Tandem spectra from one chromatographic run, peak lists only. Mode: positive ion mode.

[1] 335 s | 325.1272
#m/z, rel_int
177.0899, 64
191.1057, 67
201.0897, 84
205.0846, 65
219.1000, 100
247.0951, 98
261.1118, 61
265.1080, 61
279.1194, 83
307.1170, 80

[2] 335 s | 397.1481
#m/z, rel_int
231.1007, 41
245.1160, 44
259.0947, 44
273.1113, 47
301.1061, 47
319.1176, 54
333.1328, 51
365.1263, 48
379.1364, 61
397.1434, 100

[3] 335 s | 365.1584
#m/z, rel_int
259.1004, 34
273.1119, 36
287.0916, 34
287.1273, 39
301.1423, 37
319.1193, 34
333.1402, 49
347.1102, 34
347.1496, 53
365.1635, 100

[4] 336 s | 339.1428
#m/z, rel_int
109.0645, 36
201.0905, 37
215.1060, 40
233.1162, 49
243.1006, 39
261.1100, 41
275.1270, 46
293.1383, 40
321.1376, 60
339.1452, 100

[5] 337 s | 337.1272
#m/z, rel_int
189.0899, 33
203.1061, 35
217.0836, 28
231.1004, 41
245.1167, 29
259.0947, 42
273.1120, 28
291.1230, 39
319.1192, 39
337.1299, 100

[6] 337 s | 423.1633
#m/z, rel_int
257.1158, 29
281.1157, 26
299.1261, 29
327.1214, 29
341.1369, 26
345.1367, 31
363.1468, 27
391.1489, 30
405.1581, 51
423.1650, 100

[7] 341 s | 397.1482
#m/z, rel_int
114.0909, 68
231.1002, 41
259.0957, 51
273.1116, 51
301.1060, 53
319.1175, 60
333.1323, 43
365.1248, 44
379.1395, 55
397.1441, 100

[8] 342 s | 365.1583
#m/z, rel_int
227.1050, 37
259.0962, 39
273.1119, 37
287.0904, 35
287.1273, 41
301.1426, 41
319.1161, 39
319.1538, 42
347.1491, 48
365.1614, 100

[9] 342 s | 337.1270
#m/z, rel_int
189.0901, 26
203.1060, 31
231.1002, 39
245.1160, 31
259.0963, 33
273.1117, 32
277.1076, 27
291.1222, 38
319.1179, 37
337.1318, 100

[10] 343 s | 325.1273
#m/z, rel_int
173.0954, 46
177.0901, 53
189.1231, 49
201.0904, 47
219.1003, 69
247.0939, 61
261.1117, 45
265.1076, 44
307.1173, 56
325.1242, 100

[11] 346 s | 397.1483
#m/z, rel_int
189.0899, 38
213.0904, 37
245.1169, 37
259.0957, 42
273.1118, 53
301.1063, 46
319.1172, 49
333.1328, 41
379.1348, 45
397.1448, 100

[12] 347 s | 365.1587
#m/z, rel_int
241.1215, 37
245.1155, 30
273.1118, 32
287.1274, 32
301.1426, 43
319.1534, 33
329.1367, 31
347.1120, 31
347.1494, 56
365.1619, 100

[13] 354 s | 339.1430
#m/z, rel_int
173.0952, 46
201.0902, 46
215.1058, 53
219.1001, 45
233.1157, 48
261.1097, 62
275.1267, 46
293.1377, 45
321.1331, 45
339.1404, 100

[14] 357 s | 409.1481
#m/z, rel_int
257.1161, 28
271.0958, 29
285.1114, 33
303.1212, 30
313.1056, 31
331.1168, 35
345.1311, 31
363.1423, 34
391.1335, 41
409.1457, 100

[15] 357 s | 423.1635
#m/z, rel_int
243.1002, 36
285.1120, 40
299.1271, 39
327.1219, 47
345.1332, 44
359.1500, 35
363.1465, 39
391.1539, 36
405.1567, 51
423.1681, 100

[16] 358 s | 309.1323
#m/z, rel_int
59.0492, 58
133.1007, 43
189.0903, 41
203.1059, 49
231.0999, 46
245.1161, 46
249.1093, 39
263.1265, 46
291.1222, 45
309.1362, 100

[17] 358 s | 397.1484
#m/z, rel_int
59.0492, 53
81.0696, 55
109.0644, 59
141.0904, 69
273.1107, 57
301.1059, 48
319.1163, 64
365.1243, 50
379.1349, 53
397.1436, 100

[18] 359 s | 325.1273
#m/z, rel_int
159.0798, 53
173.0952, 60
177.0902, 60
191.1058, 62
201.0902, 77
205.0849, 72
219.1002, 100
247.0946, 90
265.1028, 65
279.1219, 66

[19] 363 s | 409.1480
#m/z, rel_int
257.1158, 32
285.1112, 34
303.1216, 28
331.1161, 32
345.1314, 31
349.1285, 30
359.1109, 28
363.1423, 31
391.1345, 36
409.1440, 100

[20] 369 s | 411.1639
#m/z, rel_int
109.0646, 49
141.0905, 50
255.1010, 49
287.1269, 56
301.1058, 45
315.1212, 76
333.1317, 53
379.1426, 49
393.1524, 45
411.1686, 100

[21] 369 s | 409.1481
#m/z, rel_int
257.1161, 26
271.0971, 24
285.1110, 26
303.1221, 27
313.1056, 23
331.1161, 36
345.1328, 26
377.1235, 28
391.1314, 30
409.1443, 100

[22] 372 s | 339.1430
#m/z, rel_int
173.0955, 47
205.0845, 47
215.1060, 65
219.1002, 62
233.1156, 60
261.1108, 75
275.1267, 54
293.1372, 53
321.1329, 62
339.1393, 100

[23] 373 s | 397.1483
#m/z, rel_int
213.0907, 44
231.1007, 49
245.1160, 44
259.0947, 46
273.1118, 62
301.1057, 50
319.1165, 70
347.1111, 43
365.1175, 46
397.1432, 100

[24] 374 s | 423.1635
#m/z, rel_int
185.0950, 23
285.1111, 29
299.1260, 27
313.1057, 24
327.1209, 24
345.1324, 35
373.1267, 23
391.1418, 30
405.1521, 35
423.1666, 100

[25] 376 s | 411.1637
#m/z, rel_int
227.1057, 40
273.1111, 38
287.1266, 44
315.1217, 45
333.1323, 53
347.1467, 38
361.1267, 52
379.1428, 43
393.1532, 50
411.1689, 100

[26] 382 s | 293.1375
#m/z, rel_int
159.0798, 30
173.0955, 38
187.1109, 39
201.0901, 29
215.1056, 34
233.0793, 32
233.1148, 48
247.1318, 46
275.1271, 48
293.1375, 100

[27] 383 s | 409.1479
#m/z, rel_int
243.1005, 27
271.0961, 25
285.1084, 31
303.1193, 22
331.1135, 27
349.1254, 31
363.1393, 24
377.1192, 23
391.1298, 28
409.1421, 100

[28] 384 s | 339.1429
#m/z, rel_int
173.0952, 48
201.0899, 57
205.0846, 41
215.1057, 52
219.0999, 52
233.1154, 56
247.0937, 41
261.1113, 76
321.1314, 49
339.1400, 100

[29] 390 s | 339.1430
#m/z, rel_int
173.0954, 58
201.0903, 52
215.1059, 53
219.1002, 55
233.1155, 66
247.0942, 50
261.1114, 89
275.1270, 50
321.1318, 51
339.1402, 100

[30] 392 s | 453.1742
#m/z, rel_int
135.0799, 21
227.1051, 21
255.1004, 21
315.1219, 23
329.1362, 23
357.1321, 26
375.1436, 25
403.1344, 23
435.1646, 25
453.1778, 100

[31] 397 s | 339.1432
#m/z, rel_int
173.0954, 60
201.0902, 65
215.1057, 61
219.1002, 73
233.1160, 62
261.1104, 90
279.1223, 62
293.1373, 53
321.1318, 55
339.1395, 100

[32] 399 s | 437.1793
#m/z, rel_int
253.1223, 59
271.1317, 55
299.1265, 87
313.1425, 75
327.1210, 61
331.1530, 59
341.1367, 64
359.1481, 100
405.1598, 60
419.1722, 62

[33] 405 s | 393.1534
#m/z, rel_int
227.1059, 23
241.1212, 26
269.1157, 28
287.1265, 25
301.1415, 24
315.1201, 32
329.1359, 23
347.1465, 27
375.1385, 25
393.1510, 100

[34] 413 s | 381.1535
#m/z, rel_int
215.1061, 44
229.1213, 40
243.1005, 47
257.1151, 46
285.1114, 41
303.1217, 57
321.1330, 41
349.1301, 37
363.1403, 37
381.1495, 100

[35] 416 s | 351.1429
#m/z, rel_int
157.1003, 20
217.1212, 21
227.1060, 20
231.1001, 29
245.1164, 25
273.1109, 34
291.1219, 27
305.1368, 23
333.1312, 24
351.1406, 100

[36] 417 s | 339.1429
#m/z, rel_int
173.0953, 53
201.0904, 59
215.1061, 58
219.1004, 52
233.1158, 70
243.1007, 43
247.0941, 44
261.1113, 77
279.1207, 45
339.1408, 100

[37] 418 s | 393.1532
#m/z, rel_int
227.1056, 30
269.1158, 24
273.1111, 24
287.1264, 26
315.1209, 31
333.1315, 25
347.1474, 23
361.1273, 23
375.1385, 28
393.1507, 100

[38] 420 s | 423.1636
#m/z, rel_int
257.1149, 20
285.1111, 29
299.1265, 22
317.1363, 23
327.1211, 27
345.1314, 25
363.1405, 21
373.1232, 20
377.1565, 20
423.1608, 100

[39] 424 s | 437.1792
#m/z, rel_int
253.1210, 56
285.1111, 60
299.1267, 63
313.1418, 62
341.1368, 59
359.1469, 100
377.1607, 60
387.1429, 64
405.1586, 69
419.1699, 67

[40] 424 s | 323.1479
#m/z, rel_int
109.0644, 26
203.1058, 28
217.1213, 37
231.1003, 25
235.1309, 29
245.1158, 35
263.1254, 24
277.1429, 23
305.1370, 31
323.1460, 100

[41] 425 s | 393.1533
#m/z, rel_int
227.1061, 20
241.1216, 20
273.1114, 24
287.1262, 24
315.1219, 21
315.1583, 23
333.1325, 23
361.1244, 20
375.1826, 27
393.1508, 100

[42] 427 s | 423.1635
#m/z, rel_int
257.1157, 20
271.0976, 18
285.1106, 19
299.1261, 20
317.1358, 20
327.1201, 21
345.1310, 28
363.1414, 22
391.1349, 21
423.1602, 100

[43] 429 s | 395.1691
#m/z, rel_int
215.1058, 40
229.1213, 43
243.1006, 43
257.1161, 47
271.1316, 40
299.1261, 52
303.1218, 40
317.1369, 70
377.1562, 50
395.1735, 100

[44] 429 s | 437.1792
#m/z, rel_int
227.1054, 24
239.1071, 23
257.1164, 21
271.1318, 24
299.1266, 33
313.1418, 23
327.1209, 22
359.1480, 40
419.1662, 28
437.1837, 100

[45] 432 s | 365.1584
#m/z, rel_int
199.1113, 31
227.1060, 27
241.1211, 34
245.1158, 29
259.1320, 36
287.1264, 52
305.1371, 30
319.1526, 33
347.1468, 40
365.1562, 100

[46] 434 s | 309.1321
#m/z, rel_int
119.0850, 9
161.0954, 10
189.0902, 15
203.1057, 16
217.0853, 11
217.1207, 10
231.1004, 18
249.1094, 12
263.1253, 9
309.1295, 100

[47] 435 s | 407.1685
#m/z, rel_int
241.1213, 22
255.1369, 17
269.1165, 17
283.1317, 18
301.1425, 17
329.1371, 29
343.1523, 18
375.1429, 17
389.1546, 21
407.1659, 100

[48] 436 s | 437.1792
#m/z, rel_int
225.1259, 23
253.1216, 24
257.1160, 27
299.1264, 29
313.1414, 31
327.1208, 25
345.1311, 26
359.1473, 36
405.1560, 32
437.1848, 100

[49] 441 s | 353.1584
#m/z, rel_int
187.1109, 21
201.0902, 22
215.1060, 31
229.1216, 28
233.1157, 28
243.1003, 21
247.1315, 24
257.1164, 22
275.1268, 35
353.1564, 100

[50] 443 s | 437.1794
#m/z, rel_int
253.1214, 18
257.1163, 18
285.1118, 22
313.1418, 24
327.1219, 20
341.1365, 20
359.1465, 28
405.1538, 20
419.1657, 22
437.1829, 100

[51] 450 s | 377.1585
#m/z, rel_int
257.1163, 21
271.1316, 27
285.1110, 22
285.1467, 21
299.1261, 28
317.1364, 32
331.1519, 25
345.1316, 22
359.1466, 29
377.1562, 100

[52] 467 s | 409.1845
#m/z, rel_int
229.1212, 79
243.1371, 77
271.1316, 91
299.1259, 87
313.1418, 96
317.1363, 88
331.1524, 93
359.1472, 81
377.1610, 85
391.1749, 100

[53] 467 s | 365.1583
#m/z, rel_int
199.1111, 28
227.1062, 27
245.1158, 26
259.1312, 29
273.1112, 26
287.1266, 40
305.1375, 26
333.1316, 25
347.1467, 26
365.1560, 100

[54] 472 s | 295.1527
#m/z, rel_int
161.0953, 14
175.0748, 13
189.0902, 15
189.1264, 11
203.1055, 13
217.1216, 19
235.1304, 17
263.1267, 15
277.1421, 13
295.1506, 100

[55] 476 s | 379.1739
#m/z, rel_int
241.1217, 26
259.1320, 23
273.1474, 21
287.1268, 24
301.1421, 37
319.1527, 31
329.1365, 22
347.1470, 31
361.1629, 27
379.1718, 100

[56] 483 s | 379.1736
#m/z, rel_int
227.1059, 21
241.1213, 25
245.1157, 19
255.1373, 19
273.1472, 19
287.1269, 24
301.1415, 29
319.1523, 23
361.1624, 21
379.1719, 100

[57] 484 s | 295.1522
#m/z, rel_int
133.1006, 14
175.0747, 14
175.1110, 15
203.1058, 15
207.1353, 12
217.1214, 19
235.1302, 18
263.1268, 15
277.1416, 15
295.1505, 100

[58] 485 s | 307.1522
#m/z, rel_int
159.1163, 7
173.0956, 7
187.1113, 9
215.1058, 9
229.1213, 10
233.1160, 9
247.1317, 12
275.1267, 11
289.1419, 7
307.1504, 100

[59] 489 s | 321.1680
#m/z, rel_int
173.0954, 10
187.1109, 9
201.0901, 11
215.1059, 10
243.1005, 10
243.1371, 12
261.1112, 10
261.1475, 13
303.1575, 14
321.1661, 100

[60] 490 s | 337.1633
#m/z, rel_int
151.0746, 22
203.1060, 25
217.1212, 32
231.1364, 28
235.1310, 36
245.1155, 22
259.1318, 37
277.1427, 21
319.1523, 30
337.1612, 100

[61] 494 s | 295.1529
#m/z, rel_int
133.1006, 22
175.1112, 25
203.1060, 25
207.1355, 20
217.1214, 27
235.0932, 21
235.1305, 30
263.1271, 28
277.2153, 24
295.1512, 100

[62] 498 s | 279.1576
#m/z, rel_int
159.0799, 13
173.0954, 13
177.0902, 13
205.0852, 18
205.1214, 14
219.1004, 23
219.1365, 19
233.1528, 17
261.1473, 18
279.1565, 100

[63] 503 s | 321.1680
#m/z, rel_int
187.1112, 8
201.1272, 8
215.1063, 8
215.1417, 7
243.1372, 10
261.1116, 8
261.1473, 9
275.1629, 8
303.1577, 10
321.1663, 100

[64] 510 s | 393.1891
#m/z, rel_int
213.0904, 12
227.1063, 12
255.1369, 12
287.1272, 12
297.1473, 11
315.1572, 19
333.1683, 13
361.1653, 13
375.1799, 13
393.1870, 100

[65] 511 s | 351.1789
#m/z, rel_int
203.1060, 28
213.0907, 28
231.1008, 26
259.1324, 27
273.1472, 43
291.1578, 27
301.1413, 27
319.1525, 32
333.1678, 29
351.1768, 100

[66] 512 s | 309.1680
#m/z, rel_int
161.0956, 9
189.0906, 12
203.1060, 11
217.1214, 9
231.1011, 10
231.1375, 11
249.1469, 10
277.1425, 10
291.1582, 9
309.1661, 100

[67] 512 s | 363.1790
#m/z, rel_int
215.1059, 19
243.1368, 23
257.1526, 23
271.1314, 21
285.1474, 31
303.1575, 25
317.1731, 22
331.1527, 21
345.1675, 27
363.1766, 100

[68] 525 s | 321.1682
#m/z, rel_int
69.0698, 12
129.0905, 12
187.1113, 12
243.1374, 13
261.1476, 13
271.1688, 11
275.1637, 11
289.1430, 14
289.1791, 16
321.1667, 100

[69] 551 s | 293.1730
#m/z, rel_int
81.0697, 8
107.0853, 7
159.1166, 8
173.0959, 8
187.1111, 7
197.0804, 15
233.1156, 9
247.1689, 8
275.1635, 12
293.1718, 100

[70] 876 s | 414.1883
#m/z, rel_int
50.9780, 10
59.0762, 12
84.9109, 17
90.9764, 31
96.9922, 100
109.0025, 12
128.0222, 12
131.8947, 12
298.1044, 14
302.1439, 18

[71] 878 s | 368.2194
#m/z, rel_int
63.9555, 18
84.9593, 8
90.9764, 66
96.9923, 100
166.0624, 21
181.0860, 23
210.0890, 21
263.8662, 9
340.8018, 9
349.3475, 8

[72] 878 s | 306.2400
#m/z, rel_int
57.0701, 2
84.9594, 3
90.9764, 100
91.9798, 4
107.9668, 10
155.9748, 2
238.9074, 3
255.8804, 8
273.8910, 2
306.2400, 45

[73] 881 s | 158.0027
#m/z, rel_int
78.9967, 5
95.0852, 2
97.0073, 26
102.0911, 3
106.9917, 26
125.0022, 100
129.9786, 5
130.0076, 1
147.9893, 4
148.0181, 5

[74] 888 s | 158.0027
#m/z, rel_int
78.9968, 5
95.0853, 1
97.0074, 28
102.0910, 2
106.9917, 23
120.0233, 1
125.0022, 100
129.9788, 1
130.0077, 1
148.0182, 4

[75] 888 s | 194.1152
#m/z, rel_int
58.0653, 13
58.9605, 3
108.9609, 5
113.9635, 6
131.9738, 6
135.0437, 36
141.9700, 7
170.9727, 10
188.9236, 5
194.1163, 100

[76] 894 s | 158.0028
#m/z, rel_int
78.9968, 5
95.0853, 1
97.0074, 28
102.0911, 2
106.9917, 23
125.0022, 100
148.0181, 4
158.0028, 1

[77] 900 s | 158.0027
#m/z, rel_int
78.9968, 5
97.0073, 29
102.0911, 1
106.9916, 25
125.0022, 100
130.0073, 1
148.0181, 4
158.0028, 1

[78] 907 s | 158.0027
#m/z, rel_int
78.9968, 5
95.0853, 1
97.0074, 28
102.0909, 1
106.9917, 25
125.0022, 100
148.0182, 3

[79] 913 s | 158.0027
#m/z, rel_int
53.9391, 1
78.9968, 6
97.0074, 28
106.9917, 24
125.0022, 100
148.0181, 3

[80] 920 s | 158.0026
#m/z, rel_int
53.9393, 2
78.9968, 5
97.0074, 27
102.0909, 1
106.9917, 26
125.0022, 100
145.9704, 1
148.0181, 3
152.9971, 1

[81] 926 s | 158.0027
#m/z, rel_int
53.9393, 3
78.9969, 4
97.0074, 28
102.0910, 1
106.9917, 22
125.0022, 100
127.9585, 1
129.9788, 1
145.9696, 2
148.0184, 3

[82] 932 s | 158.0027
#m/z, rel_int
53.9393, 3
78.9968, 5
97.0074, 28
102.0910, 2
106.9917, 26
125.0022, 100
129.9787, 1
145.9699, 2
148.0182, 3
151.9603, 1

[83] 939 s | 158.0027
#m/z, rel_int
53.9393, 4
78.9968, 5
97.0074, 29
102.0912, 2
106.9917, 25
125.0023, 100
144.9656, 1
145.9705, 2
148.0184, 3
152.9967, 2

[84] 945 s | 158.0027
#m/z, rel_int
53.9393, 4
78.9968, 6
97.0074, 27
102.0911, 2
106.9917, 24
125.0022, 100
144.9657, 2
145.9703, 3
148.0180, 3
151.9604, 2

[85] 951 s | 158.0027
#m/z, rel_int
53.9393, 6
78.9968, 5
97.0074, 29
102.0912, 2
106.9917, 27
125.0023, 100
127.9587, 2
145.9696, 3
148.0183, 2
151.9601, 2

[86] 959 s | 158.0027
#m/z, rel_int
53.9393, 6
78.9968, 4
97.0074, 30
106.9917, 22
125.0023, 100
127.9592, 2
144.9657, 2
145.9699, 3
148.0180, 2
151.9604, 2

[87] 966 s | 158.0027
#m/z, rel_int
53.9393, 6
78.9969, 5
97.0074, 27
106.9917, 23
125.0023, 100
127.9585, 2
144.9655, 2
145.9698, 4
148.0182, 2
151.9606, 3

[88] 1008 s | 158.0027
#m/z, rel_int
53.9393, 6
78.9969, 5
97.0074, 26
106.9917, 25
125.0023, 100
127.9595, 3
144.9660, 2
145.9699, 4
148.0179, 3
151.9602, 2

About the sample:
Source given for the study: environmental samples
Sample: method: laboratory 16; extract: PPL solid-phase extraction; material: algae extract 15% in marine DOM
Dataset: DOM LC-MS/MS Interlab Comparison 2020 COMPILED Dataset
